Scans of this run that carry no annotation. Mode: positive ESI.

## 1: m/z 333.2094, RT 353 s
strong (>30%): 331.201 330.315 328.182 287.195 259.174 245.115 203.117 164.085 150.061 119.085

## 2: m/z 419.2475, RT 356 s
strong (>30%): 419.243 331.149 273.144 219.101 179.072
medium (5-30%): 385.237 313.158 247.134 180.070 176.081

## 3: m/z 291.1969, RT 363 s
strong (>30%): 289.212 273.219 220.941 217.163 160.138 159.119 149.023 95.084
medium (5-30%): 202.121 201.174

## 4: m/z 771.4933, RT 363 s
strong (>30%): 771.491
medium (5-30%): 483.277 443.266 429.280 420.263 401.226 363.215 333.160 291.183 222.116

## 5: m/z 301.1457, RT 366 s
strong (>30%): 301.142
medium (5-30%): 299.260 299.208 299.181 245.149 245.075 207.177 189.165 162.973 157.105

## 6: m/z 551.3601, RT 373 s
strong (>30%): 551.354
medium (5-30%): 333.202 303.158 285.279 235.140 194.101 154.068 153.998 127.054 97.012

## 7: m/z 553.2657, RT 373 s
strong (>30%): 553.260 551.356
medium (5-30%): 443.308 442.298 441.294 194.099 175.113 169.082 154.065 130.071

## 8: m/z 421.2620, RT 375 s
strong (>30%): 275.162 221.115
medium (5-30%): 385.232 292.135 291.121 287.159 247.128 233.114 222.118 179.065

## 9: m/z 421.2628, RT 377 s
strong (>30%): 221.115
medium (5-30%): 419.274 387.250 334.171 333.169 275.159 222.120 221.155 209.114 207.095

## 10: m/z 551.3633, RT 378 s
strong (>30%): 551.358
medium (5-30%): 307.200
weak (<5%): 457.183 427.210 376.243 353.210 337.141 329.073 327.195 283.200

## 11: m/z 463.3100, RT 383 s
strong (>30%): 385.238 383.217 323.197 314.164 194.063
medium (5-30%): 425.069 420.200 299.257 221.130 133.087

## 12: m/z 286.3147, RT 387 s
strong (>30%): 284.330 284.252 243.083 211.149 181.100 171.119 149.093 119.088 105.070 54.955

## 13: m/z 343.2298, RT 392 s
strong (>30%): 343.225 341.203
medium (5-30%): 341.250 341.243 327.205 287.193 270.315 218.843 199.144 97.067

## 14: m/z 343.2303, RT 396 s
strong (>30%): 341.209 330.160 323.256 322.323 277.229 177.117 155.103 139.147 131.091 109.103

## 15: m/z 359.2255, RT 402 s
strong (>30%): 359.221 272.175 231.137
medium (5-30%): 314.181 313.178 289.179 273.179 232.139 195.097 192.111

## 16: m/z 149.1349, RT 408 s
strong (>30%): 135.105
medium (5-30%): 149.134 136.109 134.096 133.961 123.970 122.061 120.084 107.078 100.075

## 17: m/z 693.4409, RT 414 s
strong (>30%): 359.220 193.085
medium (5-30%): 378.233 377.231 360.226 335.232 273.144 233.117 192.118 181.081

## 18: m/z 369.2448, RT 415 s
strong (>30%): 369.243
medium (5-30%): 367.277 367.211 362.207 355.206 309.204 277.182 219.082 217.154 197.159

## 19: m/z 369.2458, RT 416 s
strong (>30%): 369.241
medium (5-30%): 367.277 327.237 323.215 247.126
weak (<5%): 367.205 309.200 281.085 277.177 106.074

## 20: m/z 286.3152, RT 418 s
strong (>30%): 284.333 284.294 249.185
medium (5-30%): 269.152 247.047 220.945 203.178 196.107 172.143 135.003

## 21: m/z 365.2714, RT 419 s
strong (>30%): 365.268
medium (5-30%): 363.256 317.210 299.211 282.907 281.269 217.124 201.125 199.144 186.143

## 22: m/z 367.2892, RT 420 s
strong (>30%): 365.267 365.158 339.225 332.252 293.179 229.072 193.124 165.129 139.116 123.087

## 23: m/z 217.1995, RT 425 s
strong (>30%): 199.147 196.104 194.109 178.076 167.000 161.133 147.027 135.125 133.121 95.084

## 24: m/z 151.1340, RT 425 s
strong (>30%): 151.132 135.104
medium (5-30%): 139.906 136.109 135.033 134.098 122.094 121.080 120.080 104.048

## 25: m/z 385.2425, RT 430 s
strong (>30%): 298.191 257.153
medium (5-30%): 315.193 299.195 297.184 258.156 218.124 181.083 177.090 159.077

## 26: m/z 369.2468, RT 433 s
strong (>30%): 367.224 263.162
medium (5-30%): 327.229 319.225 309.225 303.155 281.164 264.161 179.107 175.158

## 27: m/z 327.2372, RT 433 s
strong (>30%): 283.207 281.187 263.178 199.153 187.151 159.118 145.103 143.085 141.071 117.068

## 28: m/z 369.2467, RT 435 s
strong (>30%): 367.223 319.224 263.162
medium (5-30%): 367.277 344.703 339.191 320.233 303.165 222.159 163.149

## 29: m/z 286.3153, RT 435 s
strong (>30%): 284.338 255.246 223.145 199.155 199.121 187.166 143.083 137.096 132.100 109.101

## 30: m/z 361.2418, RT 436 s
strong (>30%): 274.191 235.131
medium (5-30%): 343.222 315.195 306.179 275.195 236.133 233.153 232.144 223.130

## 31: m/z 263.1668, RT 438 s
strong (>30%): 261.129 217.158 173.131 121.098
medium (5-30%): 255.104 241.114 199.170 159.118 157.111 147.115

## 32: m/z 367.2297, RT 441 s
strong (>30%): 367.226
weak (<5%): 365.306 365.262 353.211 322.260 321.284 319.272 267.140 243.139 236.213

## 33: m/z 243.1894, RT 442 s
strong (>30%): 243.187
medium (5-30%): 229.165 228.160 213.139 201.139 186.115 171.094
weak (<5%): 227.158 200.130 185.109

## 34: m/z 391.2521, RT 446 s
strong (>30%): 389.278 361.245 352.142 299.205 275.221 262.172 219.087 178.071 149.025 131.004

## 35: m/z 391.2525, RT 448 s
strong (>30%): 389.181 288.159 261.110 243.142 237.127 222.054 211.047 193.087 149.095 149.025

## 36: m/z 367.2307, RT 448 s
strong (>30%): 365.276
medium (5-30%): 349.723 277.182 267.159 183.032 158.069 155.082 153.126 137.059 137.036

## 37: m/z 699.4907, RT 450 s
strong (>30%): 361.235
medium (5-30%): 385.236 363.242 362.239 343.224 233.114 181.085
weak (<5%): 344.231 273.145 234.119

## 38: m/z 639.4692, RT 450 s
strong (>30%): 343.224 319.223
medium (5-30%): 345.241 344.226 320.227 319.116 301.145 260.107
weak (<5%): 201.019 149.100

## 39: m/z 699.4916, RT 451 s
strong (>30%): 361.235
medium (5-30%): 363.243 362.239 344.228 343.225 193.085 181.083
weak (<5%): 337.235 233.112 182.088

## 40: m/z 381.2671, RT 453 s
strong (>30%): 263.161
medium (5-30%): 379.238 319.221 279.981 265.157 264.164 236.133 213.122 193.085 179.068

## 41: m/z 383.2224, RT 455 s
strong (>30%): 383.221 263.161 236.134 235.129 222.159
medium (5-30%): 381.256 319.226 219.100 213.121 123.039

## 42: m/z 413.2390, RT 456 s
strong (>30%): 413.234 383.225 337.240 304.232 303.228
medium (5-30%): 385.224 384.231 338.274 203.112 102.987

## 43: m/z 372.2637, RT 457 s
strong (>30%): 370.160 331.170 330.164 309.237 286.177 255.229 245.159 148.125 141.055 118.967

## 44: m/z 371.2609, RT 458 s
strong (>30%): 371.256
medium (5-30%): 369.238 310.222 309.216 228.201 222.155 171.013 168.093 162.150 149.101

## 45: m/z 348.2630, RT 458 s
strong (>30%): 348.261
medium (5-30%): 346.238 345.244 268.296 263.169 185.104 180.058 175.080 153.065 145.107

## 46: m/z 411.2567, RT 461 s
strong (>30%): 365.209 324.208 203.103
medium (5-30%): 409.226 341.211 283.161 254.159 244.144 241.127 233.114

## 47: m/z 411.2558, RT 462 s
strong (>30%): 411.253 366.210 365.212 324.202
medium (5-30%): 393.238 295.166 244.150 243.136 167.073 110.033

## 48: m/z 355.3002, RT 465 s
strong (>30%): 353.248 328.314 321.242 313.143 291.201 187.065 169.103 157.110 157.055 104.055

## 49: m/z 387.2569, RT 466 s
strong (>30%): 299.161 258.160 217.120
medium (5-30%): 369.241 300.166 275.162 261.146 260.172 259.162 221.116

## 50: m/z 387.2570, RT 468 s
strong (>30%): 387.252 299.162 258.160 217.120
medium (5-30%): 369.237 301.180 300.166 275.162 259.163 218.126

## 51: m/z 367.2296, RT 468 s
strong (>30%): 367.225
medium (5-30%): 365.200 338.204 299.186 276.173 233.182 229.162 209.129 121.100 120.091

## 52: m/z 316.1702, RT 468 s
strong (>30%): 297.239 275.093 271.239 251.207 241.117 237.164 232.157 205.192 187.103 135.117

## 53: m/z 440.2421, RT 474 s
strong (>30%): 437.227 389.233 333.188 315.678 314.082 313.069 300.082 298.197 235.132 196.079

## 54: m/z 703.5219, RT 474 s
strong (>30%): 364.256 363.251 235.131
medium (5-30%): 368.291 365.259 345.240 343.223 275.166 255.097 236.132

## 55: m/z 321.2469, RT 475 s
strong (>30%): 319.225 277.215
medium (5-30%): 218.210 217.197 215.183 194.130 161.131 145.106 125.062 123.123

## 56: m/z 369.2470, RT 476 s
strong (>30%): 367.275 309.158 308.206 291.170 259.174 251.185 229.146 173.141 163.014 137.061

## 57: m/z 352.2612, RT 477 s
strong (>30%): 236.131 235.129
medium (5-30%): 350.196 295.258 293.249 265.236 229.131 197.010 165.087 158.108

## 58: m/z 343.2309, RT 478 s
strong (>30%): 341.256 301.231 212.126 209.114 191.107 169.124 163.114 147.082 123.080 121.103

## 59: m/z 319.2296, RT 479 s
strong (>30%): 319.227
medium (5-30%): 317.094 277.215 215.153 213.127 206.074 203.143 183.062 171.124 131.084

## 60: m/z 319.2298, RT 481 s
strong (>30%): 317.241 317.211 317.136 266.194 258.234 255.206 243.058 191.152 179.151 105.068

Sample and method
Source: Cyanobacteria
Acquired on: maXis
Preparation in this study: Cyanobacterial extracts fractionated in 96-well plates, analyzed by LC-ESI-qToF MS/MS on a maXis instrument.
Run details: method: LC-ESI-qToF MS/MS, maXis
Dataset: Cyanobacteria
